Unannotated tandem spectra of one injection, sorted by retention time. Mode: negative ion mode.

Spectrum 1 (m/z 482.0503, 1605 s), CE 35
medium, 4-15%: 446.1886 / 420.2094 / 366.2947 / 428.1701 / 196.0788 / 384.0291 / 368.1484 / 436.2459 / 340.2187 / 438.3084. strong, 15-50%: 412.1264 / 350.1593. very strong, >50%: 463.9710 / 394.2223.

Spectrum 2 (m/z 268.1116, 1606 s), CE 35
medium, 4-15%: 240.2596. strong, 15-50%: 125.9837 / 225.0306 / 180.0622 / 207.8319 / 250.0141 / 167.0330 / 238.1458 / 168.1552. very strong, >50%: 222.0643 / 224.2529 / 151.0175.

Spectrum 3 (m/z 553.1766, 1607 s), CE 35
strong, 15-50%: 439.4111 / 507.0950 / 391.1099 / 361.9458 / 413.2122 / 511.1135 / 407.9955 / 332.8818 / 438.3074 / 312.3140 / 319.1261 / 445.2982. very strong, >50%: 535.2745 / 436.1262.

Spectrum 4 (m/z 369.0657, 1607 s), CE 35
weak, <4%: 206.0121. strong, 15-50%: 249.1623. very strong, >50%: 285.0403.

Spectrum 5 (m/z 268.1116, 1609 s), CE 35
medium, 4-15%: 125.8849 / 180.2139 / 221.2775. strong, 15-50%: 250.3168 / 146.0001 / 179.0997 / 83.0891 / 208.1661. very strong, >50%: 201.2148 / 225.2260.

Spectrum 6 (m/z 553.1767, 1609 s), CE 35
strong, 15-50%: 509.3618 / 452.3484 / 392.1595 / 437.3373 / 404.2872 / 299.0745 / 485.3621 / 419.3939 / 331.1758. very strong, >50%: 507.2296 / 505.8107 / 535.3232 / 436.3268 / 376.1858.

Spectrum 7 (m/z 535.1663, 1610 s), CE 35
medium, 4-15%: 156.9115 / 417.3163 / 337.2148. strong, 15-50%: 174.9780 / 503.2358 / 179.0807 / 173.0963 / 459.1957 / 327.0346 / 516.7233 / 429.1556. very strong, >50%: 475.2809 / 517.3309 / 345.1569.

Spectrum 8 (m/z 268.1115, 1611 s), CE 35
medium, 4-15%: 208.0090 / 226.2481. strong, 15-50%: 231.9473 / 180.1899 / 125.9680 / 179.1755 / 221.8816 / 151.0318 / 149.0783 / 226.8879 / 201.1717. very strong, >50%: 224.0012 / 224.9182.

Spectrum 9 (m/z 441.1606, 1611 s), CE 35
very strong, >50%: 395.1877.

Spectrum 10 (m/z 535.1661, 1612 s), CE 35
medium, 4-15%: 179.0615 / 156.9135 / 215.0614 / 174.9511 / 359.1626 / 164.0239 / 491.2000 / 489.0839 / 165.0505. strong, 15-50%: 345.1607 / 503.2910 / 417.2959. very strong, >50%: 517.3457 / 475.2822.

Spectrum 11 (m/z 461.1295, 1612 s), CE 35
weak, <4%: 160.9795. medium, 4-15%: 285.1715. strong, 15-50%: 443.2138. very strong, >50%: 417.2307.

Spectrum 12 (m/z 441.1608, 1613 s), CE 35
very strong, >50%: 395.2148.

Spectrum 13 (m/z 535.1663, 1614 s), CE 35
medium, 4-15%: 417.3277 / 156.9818 / 499.3513 / 491.3420 / 455.3074. strong, 15-50%: 179.0705 / 175.0011 / 173.0753 / 359.1544 / 459.0692. very strong, >50%: 517.3268 / 475.1641 / 345.1696 / 503.2476.

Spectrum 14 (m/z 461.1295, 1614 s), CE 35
medium, 4-15%: 285.1703 / 161.0070. strong, 15-50%: 443.2815. very strong, >50%: 417.2185.

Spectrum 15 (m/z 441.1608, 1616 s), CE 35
very strong, >50%: 395.1992.

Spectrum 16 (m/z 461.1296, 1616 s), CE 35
weak, <4%: 161.0079. medium, 4-15%: 285.1717. strong, 15-50%: 443.2649. very strong, >50%: 417.2682.

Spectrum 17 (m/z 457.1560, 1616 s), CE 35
medium, 4-15%: 342.1891 / 439.3139 / 413.2815. very strong, >50%: 411.1398.

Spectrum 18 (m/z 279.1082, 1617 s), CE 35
medium, 4-15%: 87.0337 / 125.0337 / 148.9940 / 235.0418 / 85.0130. strong, 15-50%: 143.0844 / 261.0903 / 131.0281 / 178.8830 / 161.0341. very strong, >50%: 118.8968 / 112.9671 / 88.8766 / 100.9313.

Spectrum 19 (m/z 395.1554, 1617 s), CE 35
weak, <4%: 303.0833 / 220.9545. medium, 4-15%: 191.0993 / 131.0403 / 347.1264 / 250.9436 / 349.2776. strong, 15-50%: 293.2133 / 161.0014 / 233.1135 / 148.9280 / 377.2585 / 124.9162. very strong, >50%: 263.0756.

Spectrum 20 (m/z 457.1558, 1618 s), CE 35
weak, <4%: 342.2891. medium, 4-15%: 369.3926 / 439.3860. very strong, >50%: 411.2283.

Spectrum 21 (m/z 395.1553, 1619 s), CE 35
medium, 4-15%: 124.9718 / 131.0091 / 347.1234 / 351.2616 / 158.9884 / 251.0245 / 349.1516. strong, 15-50%: 233.1427 / 293.1498 / 190.9602 / 161.0485 / 377.1929. very strong, >50%: 263.0870 / 148.9934.

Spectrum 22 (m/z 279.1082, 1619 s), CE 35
medium, 4-15%: 232.9540 / 116.9488 / 86.9656 / 235.1033 / 124.9908. strong, 15-50%: 143.0284 / 130.9896 / 261.2158 / 178.8103 / 161.0268. very strong, >50%: 118.8950 / 113.0072 / 100.9082 / 88.8632.

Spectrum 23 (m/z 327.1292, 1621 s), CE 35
weak, <4%: 146.0558 / 239.9627. medium, 4-15%: 309.1340 / 283.1206 / 235.0158 / 150.0325 / 259.0181 / 241.0140. very strong, >50%: 281.1732 / 165.0966.

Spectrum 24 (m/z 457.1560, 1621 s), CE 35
medium, 4-15%: 369.1170 / 439.2408. very strong, >50%: 411.1373.

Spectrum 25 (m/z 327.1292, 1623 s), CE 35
medium, 4-15%: 308.9504 / 240.8919 / 253.1595 / 161.0108. strong, 15-50%: 164.8806. very strong, >50%: 281.1361.

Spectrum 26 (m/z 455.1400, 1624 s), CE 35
medium, 4-15%: 409.2439 / 369.1398 / 437.2403 / 367.0917 / 395.2901 / 355.0538. strong, 15-50%: 339.2438. very strong, >50%: 411.2951.

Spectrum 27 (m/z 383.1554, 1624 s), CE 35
weak, <4%: 159.0687. medium, 4-15%: 337.1328 / 113.0187. strong, 15-50%: 160.9547 / 251.1396. very strong, >50%: 221.0638.

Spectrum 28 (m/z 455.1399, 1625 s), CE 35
medium, 4-15%: 409.1780 / 339.1508. very strong, >50%: 411.2624.

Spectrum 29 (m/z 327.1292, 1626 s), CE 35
weak, <4%: 309.2237 / 147.0053 / 257.3108. medium, 4-15%: 241.0745 / 161.0231 / 197.1665 / 149.9091 / 259.1155. strong, 15-50%: 164.9319. very strong, >50%: 281.1630.

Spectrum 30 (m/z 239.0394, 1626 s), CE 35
weak, <4%: 76.9396. very strong, >50%: 138.9122.

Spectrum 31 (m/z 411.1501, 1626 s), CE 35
medium, 4-15%: 365.2986. strong, 15-50%: 351.2814. very strong, >50%: 369.2037.

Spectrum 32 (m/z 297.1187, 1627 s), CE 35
weak, <4%: 164.9428 / 164.0862 / 152.9606 / 237.2155. medium, 4-15%: 252.9416 / 178.9011 / 211.0502 / 279.3497 / 269.1547 / 161.0886. strong, 15-50%: 135.0574. very strong, >50%: 251.0986.

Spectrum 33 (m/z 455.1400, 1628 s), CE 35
weak, <4%: 409.1601. medium, 4-15%: 339.2975 / 437.1853. very strong, >50%: 411.2008.

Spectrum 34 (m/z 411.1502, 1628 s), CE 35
medium, 4-15%: 365.3190. strong, 15-50%: 351.1483. very strong, >50%: 369.1942.

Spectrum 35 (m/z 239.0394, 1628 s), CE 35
very strong, >50%: 138.9973.

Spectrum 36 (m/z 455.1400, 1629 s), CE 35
weak, <4%: 364.1866 / 215.1654 / 294.1721 / 356.0830. medium, 4-15%: 394.4109 / 438.0844 / 370.2049 / 411.2145 / 340.2744 / 335.1035 / 426.4413 / 420.1026. very strong, >50%: 412.3113 / 410.2806.

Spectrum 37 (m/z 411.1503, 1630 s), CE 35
medium, 4-15%: 365.2125. strong, 15-50%: 351.1591. very strong, >50%: 369.2054.

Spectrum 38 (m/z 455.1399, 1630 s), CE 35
weak, <4%: 370.2314. medium, 4-15%: 292.0676. strong, 15-50%: 438.2206. very strong, >50%: 412.1788 / 410.2543.

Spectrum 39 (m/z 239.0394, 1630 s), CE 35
very strong, >50%: 138.9020.

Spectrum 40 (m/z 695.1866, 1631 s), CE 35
strong, 15-50%: 595.3400 / 454.7579 / 677.4952 / 435.3984 / 416.0715 / 651.2195 / 594.3465 / 532.7949 / 649.4348 / 609.4037 / 607.1114. very strong, >50%: 277.2553 / 597.6893 / 530.2425.

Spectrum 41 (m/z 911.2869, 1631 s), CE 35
weak, <4%: 408.2650 / 579.5333 / 788.5831. medium, 4-15%: 569.2382 / 511.0704 / 867.6055 / 535.1214 / 859.4428. strong, 15-50%: 455.0079 / 369.3162. very strong, >50%: 411.2471.

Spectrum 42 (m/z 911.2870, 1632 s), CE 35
weak, <4%: 866.4437 / 351.2297. medium, 4-15%: 560.0082 / 607.1409 / 779.4400 / 881.2726 / 685.8646. strong, 15-50%: 454.9443. very strong, >50%: 411.2253 / 369.2324.

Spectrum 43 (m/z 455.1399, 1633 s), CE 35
weak, <4%: 330.1731 / 358.4371. medium, 4-15%: 340.2336 / 290.0258 / 438.1565 / 333.1830 / 411.2041 / 335.0860 / 291.0850 / 294.2747 / 369.1121 / 370.4479. very strong, >50%: 412.2568 / 410.4236.

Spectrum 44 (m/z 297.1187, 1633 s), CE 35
weak, <4%: 211.2230 / 207.0454 / 167.0137 / 254.1846. medium, 4-15%: 135.0049 / 253.1976 / 223.0786 / 161.0018 / 279.0937 / 235.0222 / 142.8358. strong, 15-50%: 179.0505. very strong, >50%: 251.2047.

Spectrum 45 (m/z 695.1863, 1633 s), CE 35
strong, 15-50%: 608.6819 / 351.2336 / 616.5176 / 630.9713 / 240.1512 / 485.2912 / 427.2390 / 565.3418. very strong, >50%: 411.3002 / 677.5198 / 650.2718 / 651.3686 / 647.6894 / 576.9593.

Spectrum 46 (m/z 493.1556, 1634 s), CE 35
medium, 4-15%: 255.0713 / 356.4318. strong, 15-50%: 372.0847 / 272.1693 / 449.3000 / 371.1323 / 475.1920 / 395.2518 / 448.0295 / 473.4021 / 326.1435 / 254.2110 / 331.2822. very strong, >50%: 285.0883.

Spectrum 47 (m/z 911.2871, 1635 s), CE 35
weak, <4%: 713.3615. medium, 4-15%: 369.3754 / 866.8113 / 716.3881 / 503.1038 / 893.7163 / 332.9843 / 612.4183 / 351.2627. strong, 15-50%: 454.9840. very strong, >50%: 411.2417.

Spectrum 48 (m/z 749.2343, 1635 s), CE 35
medium, 4-15%: 624.9152 / 563.1976 / 364.9695 / 688.2659 / 347.1921. strong, 15-50%: 605.2693 / 369.3401 / 543.3776 / 508.6925 / 277.0236 / 429.0378 / 691.3809. very strong, >50%: 411.2902 / 705.0786.

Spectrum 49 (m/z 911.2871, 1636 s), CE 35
medium, 4-15%: 412.9413 / 370.4529 / 496.0378 / 735.6664 / 853.4043 / 351.1345 / 812.0710. strong, 15-50%: 369.3843 / 653.3749 / 709.0927 / 454.9415 / 868.3109 / 412.2748. very strong, >50%: 411.2216.

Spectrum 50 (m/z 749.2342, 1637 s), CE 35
medium, 4-15%: 562.2028. strong, 15-50%: 369.1342 / 663.3146 / 731.2827 / 540.9261 / 351.3470 / 246.9684 / 603.8163 / 649.3073 / 543.2347 / 646.3014. very strong, >50%: 411.1880 / 705.1257 / 454.8459.

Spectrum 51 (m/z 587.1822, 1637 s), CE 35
medium, 4-15%: 369.0010 / 407.3959 / 543.3468 / 351.1989 / 243.1545 / 346.3356 / 499.0778 / 527.1390 / 544.2736 / 506.8316. strong, 15-50%: 568.5368 / 356.8864. very strong, >50%: 569.2756 / 475.4025.

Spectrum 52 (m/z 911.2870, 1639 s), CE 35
strong, 15-50%: 464.2383 / 894.3323 / 533.1577 / 579.4850 / 323.3195 / 352.2432 / 412.1807 / 826.4660 / 778.3074 / 877.3260. very strong, >50%: 893.5347 / 875.4116 / 868.5282 / 411.1504.

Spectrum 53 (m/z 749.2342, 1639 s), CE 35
medium, 4-15%: 509.2351 / 626.2850 / 660.8318 / 714.9294 / 467.1078 / 617.2439 / 635.0626 / 575.1708. strong, 15-50%: 454.8786 / 730.6121 / 705.3319 / 727.0015 / 369.3393. very strong, >50%: 411.2534.

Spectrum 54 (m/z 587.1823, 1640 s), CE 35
strong, 15-50%: 248.7674 / 500.1750 / 498.1456 / 452.1935 / 539.5168 / 527.3090 / 451.2546 / 476.1129 / 543.1359 / 293.2051 / 388.1965. very strong, >50%: 505.3904 / 474.2325 / 475.2039.

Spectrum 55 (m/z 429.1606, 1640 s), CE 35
weak, <4%: 343.0670. medium, 4-15%: 293.1647 / 385.2378. very strong, >50%: 383.2945.

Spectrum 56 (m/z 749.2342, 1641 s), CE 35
medium, 4-15%: 511.1656. strong, 15-50%: 516.5748 / 707.0397 / 720.5720 / 439.4252 / 550.3409 / 596.4257 / 683.2679 / 412.1191 / 684.6898 / 732.5401 / 594.1923. very strong, >50%: 588.5443 / 410.9749.

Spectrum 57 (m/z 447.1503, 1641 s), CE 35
weak, <4%: 359.2117 / 233.1231. medium, 4-15%: 353.2484. strong, 15-50%: 293.1135. very strong, >50%: 429.1676.

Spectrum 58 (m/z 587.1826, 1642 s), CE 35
strong, 15-50%: 347.3260 / 303.2271 / 513.3477 / 541.5260 / 346.1811 / 471.3508 / 411.2824 / 309.1508 / 556.5683 / 384.9036. very strong, >50%: 243.1456 / 569.1091 / 475.1898 / 538.8852.

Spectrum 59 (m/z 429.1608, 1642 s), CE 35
medium, 4-15%: 293.1527. very strong, >50%: 383.1693.

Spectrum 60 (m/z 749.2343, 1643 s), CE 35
strong, 15-50%: 702.3998 / 643.7628 / 718.3545 / 387.3143 / 576.1223 / 625.6506 / 525.3242 / 731.9816. very strong, >50%: 412.4529 / 498.4451 / 411.2369 / 613.6380 / 693.1573 / 447.1073.

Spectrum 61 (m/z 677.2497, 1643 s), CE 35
medium, 4-15%: 617.4456 / 659.4883 / 515.3199 / 645.1320 / 470.0238 / 391.2166 / 533.0516 / 249.2099 / 630.7260 / 591.1974. strong, 15-50%: 335.2034 / 359.2155 / 658.6404. very strong, >50%: 383.2071.

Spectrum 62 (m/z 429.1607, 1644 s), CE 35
medium, 4-15%: 293.1668. very strong, >50%: 383.1895.

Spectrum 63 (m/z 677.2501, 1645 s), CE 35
medium, 4-15%: 640.7573 / 293.0482 / 469.1711 / 472.8671 / 558.5818 / 514.8856 / 536.3608 / 659.1189 / 632.8774 / 249.0034 / 545.4763. strong, 15-50%: 645.2548 / 335.3555. very strong, >50%: 383.2728.

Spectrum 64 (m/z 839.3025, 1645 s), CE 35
strong, 15-50%: 753.6364 / 665.3243 / 458.8854 / 544.0462 / 820.5626 / 492.3704. very strong, >50%: 548.1645 / 821.5082 / 697.9584 / 491.3019 / 388.3367 / 537.3076 / 330.0985 / 335.3515.

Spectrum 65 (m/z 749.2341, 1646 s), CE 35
strong, 15-50%: 675.9963 / 708.3935 / 277.9578 / 630.0458 / 424.9996 / 650.4861 / 732.1998 / 536.3977 / 664.2322 / 706.5467 / 410.8633 / 688.3812 / 619.7271. very strong, >50%: 646.1273.

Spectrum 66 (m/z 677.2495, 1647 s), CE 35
weak, <4%: 279.0130. medium, 4-15%: 249.1071 / 630.7433 / 593.3149 / 659.4300 / 424.9776 / 559.4095 / 617.3163 / 335.1195 / 632.5882 / 645.1489 / 515.2349 / 657.0451. very strong, >50%: 383.2411.

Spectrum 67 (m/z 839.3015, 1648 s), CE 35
medium, 4-15%: 647.5558 / 724.5878 / 351.1992 / 802.3732 / 588.3021 / 639.1887. strong, 15-50%: 821.3680 / 820.7003 / 476.1462 / 673.9947 / 753.3484 / 468.9609. very strong, >50%: 795.1081 / 503.0778.

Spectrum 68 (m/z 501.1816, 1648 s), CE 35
weak, <4%: 454.1561 / 457.2400. medium, 4-15%: 483.4064 / 455.2263. very strong, >50%: 383.3091.

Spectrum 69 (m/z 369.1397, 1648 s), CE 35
weak, <4%: 251.0537 / 112.9682. medium, 4-15%: 161.0472. strong, 15-50%: 207.1122 / 249.0710. very strong, >50%: 285.0927.

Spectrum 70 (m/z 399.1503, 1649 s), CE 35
very strong, >50%: 353.2851.

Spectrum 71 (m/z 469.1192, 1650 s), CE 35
very strong, >50%: 425.2130.

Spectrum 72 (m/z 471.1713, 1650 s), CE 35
medium, 4-15%: 427.3039. very strong, >50%: 353.2055.

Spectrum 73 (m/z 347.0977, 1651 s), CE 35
medium, 4-15%: 166.0285. very strong, >50%: 301.1237.

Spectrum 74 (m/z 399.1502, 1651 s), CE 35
very strong, >50%: 353.2299.

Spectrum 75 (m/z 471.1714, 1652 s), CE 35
very strong, >50%: 353.1858.

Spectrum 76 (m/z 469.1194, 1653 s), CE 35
very strong, >50%: 425.1896.

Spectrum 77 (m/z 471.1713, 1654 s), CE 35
very strong, >50%: 353.1901.

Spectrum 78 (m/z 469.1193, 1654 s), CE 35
medium, 4-15%: 423.2273. very strong, >50%: 425.2451.

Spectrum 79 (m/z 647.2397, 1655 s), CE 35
medium, 4-15%: 616.6777 / 485.3655 / 292.8359 / 470.0789. strong, 15-50%: 628.5415 / 439.1299 / 605.3365 / 436.1428 / 547.2172 / 603.3439 / 601.0020 / 474.2480 / 243.0238. very strong, >50%: 353.2153.

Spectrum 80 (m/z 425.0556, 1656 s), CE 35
medium, 4-15%: 343.2393 / 244.9207 / 181.0892 / 321.2631. strong, 15-50%: 217.0529. very strong, >50%: 263.0113 / 201.0456.

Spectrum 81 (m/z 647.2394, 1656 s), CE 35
medium, 4-15%: 480.5524 / 465.4980 / 293.1475 / 551.4236 / 221.0626 / 444.9367 / 612.5058 / 629.2552. strong, 15-50%: 438.9015 / 561.1445 / 628.3089 / 602.6656 / 335.1677. very strong, >50%: 353.3165.

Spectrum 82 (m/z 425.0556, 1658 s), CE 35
weak, <4%: 321.2204. medium, 4-15%: 343.1240 / 180.9903. strong, 15-50%: 217.0610 / 244.9742. very strong, >50%: 262.9901 / 200.9688.

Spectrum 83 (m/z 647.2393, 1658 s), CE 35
medium, 4-15%: 249.1816 / 309.1865 / 439.4352 / 485.2692 / 484.5897 / 291.9800 / 456.3553 / 545.3439 / 601.1041. strong, 15-50%: 629.9086 / 629.2934 / 628.3087 / 603.5353. very strong, >50%: 353.1869.

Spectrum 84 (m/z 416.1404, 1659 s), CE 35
strong, 15-50%: 149.8834 / 355.9146 / 371.3587 / 386.3095. very strong, >50%: 370.1039 / 398.1394 / 397.3278.

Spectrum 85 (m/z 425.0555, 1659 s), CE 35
medium, 4-15%: 343.1544 / 245.0168 / 181.0242. strong, 15-50%: 217.0425. very strong, >50%: 263.0770 / 200.9826.

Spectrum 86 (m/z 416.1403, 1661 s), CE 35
medium, 4-15%: 295.6945 / 262.3218 / 312.2998 / 293.2010 / 385.9267 / 319.2318 / 298.2769. strong, 15-50%: 370.2755 / 152.0036 / 233.2352 / 270.0577 / 353.4293. very strong, >50%: 397.1476 / 398.1327.

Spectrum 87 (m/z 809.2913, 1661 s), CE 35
strong, 15-50%: 748.0200 / 607.9905 / 764.7430 / 629.2068 / 454.8578 / 766.4492 / 478.3920 / 786.5760. very strong, >50%: 587.9133 / 735.3651 / 567.2018 / 693.3401 / 679.4758 / 789.3356.

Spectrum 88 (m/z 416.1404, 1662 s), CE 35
medium, 4-15%: 373.3661 / 370.3679 / 152.1349 / 310.1273 / 353.2223 / 260.2344 / 319.9962 / 235.8678 / 355.3795. strong, 15-50%: 312.2092 / 372.2045 / 386.2280. very strong, >50%: 398.3395 / 397.1357.

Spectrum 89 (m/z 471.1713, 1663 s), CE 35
strong, 15-50%: 353.2144. very strong, >50%: 354.1829.

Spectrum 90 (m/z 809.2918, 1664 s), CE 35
medium, 4-15%: 435.1655 / 777.3215 / 679.1689. strong, 15-50%: 515.2841 / 791.1647 / 454.9969 / 267.0240 / 778.5872 / 757.2966 / 767.4361 / 779.5411 / 544.3493. very strong, >50%: 765.3534 / 411.1749.

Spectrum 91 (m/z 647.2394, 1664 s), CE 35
medium, 4-15%: 472.2231 / 424.8596. strong, 15-50%: 293.1309 / 465.1979 / 517.2856 / 249.0727 / 604.0456 / 531.2960 / 221.2391 / 526.8281 / 294.1075. very strong, >50%: 516.0350 / 354.1081 / 353.1765.

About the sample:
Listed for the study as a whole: Petroselinum crispum, blank sample
Instrument: LTQ-FT (Thermo Fisher Scientific)
Sample: tissue: shoot; treatment: cultivation shelf grown, 34S labeled; cultivar: Paramount; organism: Petroselinum crispum
Data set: LC-MS analysis of parsley
Repository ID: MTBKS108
